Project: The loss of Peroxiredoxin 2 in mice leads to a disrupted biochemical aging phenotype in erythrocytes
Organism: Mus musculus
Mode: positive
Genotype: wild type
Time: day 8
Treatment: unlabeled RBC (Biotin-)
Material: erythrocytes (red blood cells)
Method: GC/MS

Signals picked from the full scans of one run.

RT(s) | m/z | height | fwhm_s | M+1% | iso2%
1042 | 339.7 | 6.4e4 | 1 | - | -
1042 | 177.0 | 1.1e5 | 3 | - | -
1042 | 326.1 | 1.0e5 | 6 | - | -
1043 | 430.2 | 8.7e4 | 2 | - | -
1043 | 223.1 | 6.6e4 | 1 | - | -
1043 | 278.9 | 8.8e4 | 2 | - | -
1043 | 219.4 | 6.8e4 | 1 | - | -
1043 | 131.1 | 6.6e4 | 2 | - | -
1043 | 97.2 | 6.5e4 | 2 | - | -
1043 | 280.7 | 2.9e5 | 1 | - | -
1043 | 220.6 | 9.1e4 | 2 | - | -
1044 | 147.9 | 1.0e5 | 2 | - | -
1044 | 239.2 | 8.1e4 | 1 | - | -
1044 | 328.0 | 7.2e4 | 7 | - | -
1044 | 204.4 | 8.0e4 | 3 | - | -
1044 | 77.0 | 8.3e4 | 2 | - | -
1044 | 203.2 | 6.9e4 | 4 | - | -
1045 | 311.4 | 2.9e5 | 3 | 32 | 27
1045 | 222.4 | 6.4e4 | 2 | - | -
1045 | 310.8 | 8.7e4 | 2 | - | -
1045 | 284.2 | 7.4e4 | 2 | - | -
1045 | 118.4 | 6.4e4 | 1 | - | -
1045 | 72.1 | 1.3e5 | 5 | - | -
1045 | 415.1 | 1.1e5 | 3 | - | -
1045 | 135.3 | 9.6e4 | 4 | - | -
1045 | 401.2 | 9.2e4 | 2 | - | -
1045 | 129.1 | 1.0e5 | 2 | - | -
1045 | 310.4 | 6.2e4 | 2 | - | -
1046 | 132.2 | 9.6e4 | 2 | - | -
1046 | 55.0 | 7.4e4 | 3 | - | -
1046 | 339.9 | 7.8e4 | 2 | - | -
1046 | 266.1 | 6.4e4 | 4 | - | -
1046 | 176.3 | 6.3e4 | 1 | - | -
1046 | 279.2 | 6.2e4 | 2 | - | -
1047 | 280.6 | 2.7e5 | 2 | - | -
1047 | 269.1 | 7.9e4 | 1 | - | -
1047 | 121.1 | 6.4e4 | 2 | - | -
1047 | 204.2 | 1.1e5 | 2 | - | -
1047 | 267.6 | 8.5e4 | 2 | - | -
1048 | 195.1 | 8.4e4 | 1 | - | -
1048 | 55.1 | 7.4e4 | 3 | - | -
1048 | 357.2 | 6.7e4 | 2 | 34 | -
1048 | 205.2 | 2.1e5 | 9 | - | -
1048 | 280.2 | 1.2e5 | 2 | - | -
1048 | 189.3 | 7.2e4 | 3 | - | -
1048 | 95.2 | 6.2e4 | 3 | - | -
1048 | 265.1 | 1.7e5 | 6 | - | -
1048 | 251.2 | 6.2e4 | 2 | - | -
1048 | 96.1 | 2.5e5 | 6 | - | -
1048 | 354.0 | 7.9e4 | 2 | - | -
1048 | 356.1 | 7.1e4 | 2 | - | -
1048 | 76.2 | 6.2e4 | 4 | - | -
1049 | 145.3 | 9.0e4 | 2 | - | -
1049 | 146.2 | 8.5e4 | 2 | - | -
1049 | 326.1 | 7.6e4 | 4 | - | -
1049 | 190.6 | 1.7e5 | 1 | - | -
1049 | 96.9 | 7.1e4 | 3 | - | -
1049 | 250.4 | 6.2e4 | 2 | - | -
1049 | 132.2 | 7.9e4 | 3 | - | -
1049 | 163.0 | 7.5e4 | 4 | - | -
1049 | 179.4 | 6.2e4 | 1 | - | -
1050 | 59.1 | 1.3e5 | 2 | - | -
1050 | 266.2 | 7.8e4 | 2 | - | -
1050 | 280.2 | 1.3e5 | 1 | - | -
1050 | 268.1 | 9.7e4 | 6 | - | -
1050 | 179.1 | 9.0e4 | 1 | - | -
1050 | 194.9 | 6.3e4 | 2 | - | -
1051 | 95.2 | 7.3e4 | 1 | - | -
1051 | 91.1 | 6.9e4 | 1 | - | -
1051 | 210.1 | 8.2e4 | 3 | - | -
1052 | 278.9 | 7.4e4 | 3 | - | -
1052 | 146.5 | 1.3e5 | 1 | - | -
1052 | 148.1 | 1.2e5 | 4 | - | -
1052 | 149.1 | 1.0e5 | 4 | - | -
1052 | 295.1 | 7.8e4 | 2 | - | -
1052 | 120.4 | 7.4e4 | 2 | - | -
1052 | 222.2 | 6.4e4 | 3 | - | -
1052 | 177.1 | 1.1e5 | 4 | - | -
1052 | 328.0 | 7.2e4 | 2 | - | -
1052 | 239.1 | 6.4e4 | 1 | - | -
1052 | 190.5 | 1.3e5 | 1 | - | -
1053 | 189.1 | 6.1e4 | 3 | - | -
1053 | 325.7 | 7.3e4 | 2 | - | -
1053 | 69.1 | 6.3e4 | 2 | - | -
1053 | 197.1 | 1.0e5 | 3 | - | -
1053 | 121.1 | 6.1e4 | 1 | - | -
1053 | 325.0 | 1.8e5 | 5 | - | -
1053 | 356.2 | 7.4e4 | 3 | - | -
1053 | 251.1 | 6.5e4 | 4 | - | -
1054 | 431.2 | 8.7e4 | 1 | - | -
1054 | 430.1 | 9.1e4 | 4 | - | -
1054 | 160.8 | 6.2e4 | 2 | - | -
1054 | 71.1 | 9.8e4 | 3 | - | -
1054 | 195.0 | 6.9e4 | 2 | - | -
1054 | 279.3 | 6.8e4 | 2 | - | -
1054 | 269.1 | 6.4e4 | 3 | - | -
1054 | 72.3 | 1.9e5 | 2 | - | -
1055 | 340.0 | 8.6e4 | 5 | - | -
1055 | 355.1 | 1.8e5 | 4 | - | -
1055 | 328.0 | 7.3e4 | 4 | - | -
1055 | 284.2 | 7.3e4 | 4 | - | -
1056 | 279.9 | 8.5e4 | 5 | - | -
1056 | 72.0 | 8.4e4 | 2 | - | -
1056 | 145.9 | 6.6e4 | 8 | - | -
1056 | 253.2 | 1.1e5 | 2 | - | -
1056 | 149.1 | 8.3e4 | 4 | - | -
1056 | 223.2 | 6.6e4 | 3 | - | -
1056 | 204.6 | 8.3e4 | 2 | - | -
1056 | 115.1 | 6.6e4 | 2 | - | -
1056 | 89.1 | 6.1e4 | 4 | - | -
1057 | 57.2 | 6.6e4 | 3 | - | -
1057 | 134.1 | 8.7e4 | 8 | - | -
1058 | 401.1 | 8.5e4 | 1 | 37 | -
1058 | 55.1 | 1.4e5 | 2 | - | -
1058 | 119.0 | 8.1e4 | 4 | - | -
1058 | 415.0 | 8.0e4 | 4 | - | -
1058 | 339.4 | 7.3e4 | 1 | - | -
1058 | 77.4 | 6.6e4 | 1 | - | -
1058 | 69.1 | 6.3e4 | 4 | - | -
1058 | 253.2 | 8.0e4 | 1 | - | -
1058 | 131.2 | 6.8e4 | 5 | - | -
1059 | 145.3 | 7.6e4 | 2 | - | -
1059 | 205.7 | 1.5e5 | 3 | - | -
1059 | 326.0 | 1.3e5 | 2 | - | -
1059 | 190.2 | 8.4e4 | 5 | - | -
1059 | 222.2 | 8.0e4 | 2 | - | -
1059 | 220.7 | 7.3e4 | 3 | - | -
1060 | 429.9 | 7.9e4 | 2 | - | -
1060 | 311.1 | 6.5e4 | 1 | - | -
1060 | 146.4 | 1.1e5 | 4 | - | -
1060 | 251.1 | 7.9e4 | 3 | - | -
1060 | 117.2 | 7.5e4 | 2 | - | -
1060 | 339.3 | 8.3e4 | 2 | - | -
1060 | 163.1 | 7.1e4 | 2 | - | -
1061 | 267.2 | 1.7e5 | 3 | - | -
1061 | 204.6 | 1.2e5 | 2 | - | -
1061 | 338.9 | 7.3e4 | 1 | - | -
1062 | 253.2 | 8.1e4 | 1 | - | -
1062 | 96.9 | 8.0e4 | 1 | - | -
1063 | 280.4 | 1.5e5 | 3 | - | -
1063 | 415.2 | 8.2e4 | 2 | - | -
1063 | 135.1 | 1.4e5 | 5 | - | -
1063 | 72.1 | 1.3e5 | 1 | - | -
1063 | 119.2 | 8.9e4 | 1 | - | -
1063 | 203.0 | 6.5e4 | 4 | - | -
1063 | 95.6 | 1.2e5 | 1 | - | -
1064 | 205.4 | 2.4e5 | 2 | - | -
1064 | 266.3 | 1.1e5 | 3 | - | -
1064 | 195.1 | 8.7e4 | 3 | - | -
1064 | 67.0 | 7.3e4 | 1 | - | -
1064 | 64.0 | 6.4e4 | 2 | - | -
1064 | 326.1 | 9.5e4 | 1 | - | -
1064 | 194.0 | 7.9e4 | 1 | - | -
1064 | 339.9 | 7.0e4 | 3 | - | -
1064 | 165.1 | 6.7e4 | 1 | - | -
1064 | 401.1 | 6.3e4 | 3 | - | -
1064 | 78.1 | 6.1e4 | 2 | - | -
1065 | 249.1 | 9.9e4 | 7 | - | -
1065 | 430.2 | 9.7e4 | 5 | - | -
1065 | 121.2 | 7.0e4 | 3 | - | -
1065 | 81.0 | 7.2e4 | 1 | - | -
1065 | 279.4 | 7.2e4 | 1 | - | -
1065 | 70.1 | 7.0e4 | 2 | - | -
1065 | 326.4 | 6.9e4 | 1 | - | -
1065 | 431.3 | 6.8e4 | 2 | - | -
1066 | 343.1 | 1.5e5 | 10 | - | -
1066 | 340.2 | 1.2e5 | 2 | - | -
1066 | 57.1 | 7.7e4 | 2 | - | -
1066 | 428.4 | 7.6e4 | 1 | - | -
1066 | 131.1 | 7.4e4 | 3 | - | -
1066 | 203.3 | 6.6e4 | 4 | - | -
1066 | 239.2 | 7.5e4 | 2 | - | -
1067 | 253.1 | 9.4e4 | 1 | - | -
1067 | 117.2 | 8.0e4 | 1 | - | -
1067 | 219.2 | 6.5e4 | 2 | - | -
1067 | 192.2 | 1.6e5 | 1 | - | -
1067 | 280.2 | 1.1e5 | 3 | - | -
1067 | 71.1 | 6.8e4 | 2 | - | -
1067 | 204.2 | 7.8e4 | 3 | - | -
1067 | 430.9 | 6.1e4 | 2 | - | -
1068 | 328.0 | 8.8e4 | 1 | - | -
1068 | 194.1 | 8.2e4 | 1 | - | -
1068 | 163.2 | 7.6e4 | 1 | - | -
1068 | 251.0 | 8.2e4 | 2 | - | -
1068 | 145.7 | 6.8e4 | 2 | - | -
1068 | 177.0 | 1.3e5 | 4 | - | -
1068 | 268.1 | 6.3e4 | 2 | - | -
1068 | 206.2 | 2.6e5 | 4 | - | -
1068 | 204.7 | 1.0e5 | 2 | - | -
1069 | 146.4 | 2.0e5 | 1 | - | -
1069 | 279.5 | 9.4e4 | 2 | - | -
1069 | 97.0 | 6.8e4 | 3 | - | -
1069 | 95.3 | 6.8e4 | 4 | - | -
1069 | 81.0 | 6.2e4 | 1 | - | -
1070 | 197.1 | 8.4e4 | 2 | - | -
1070 | 103.1 | 7.1e4 | 4 | - | -
1071 | 57.1 | 7.8e4 | 4 | - | -
1071 | 192.8 | 1.0e5 | 2 | - | -
1071 | 222.2 | 7.8e4 | 2 | - | -
1071 | 269.3 | 6.3e4 | 2 | - | -
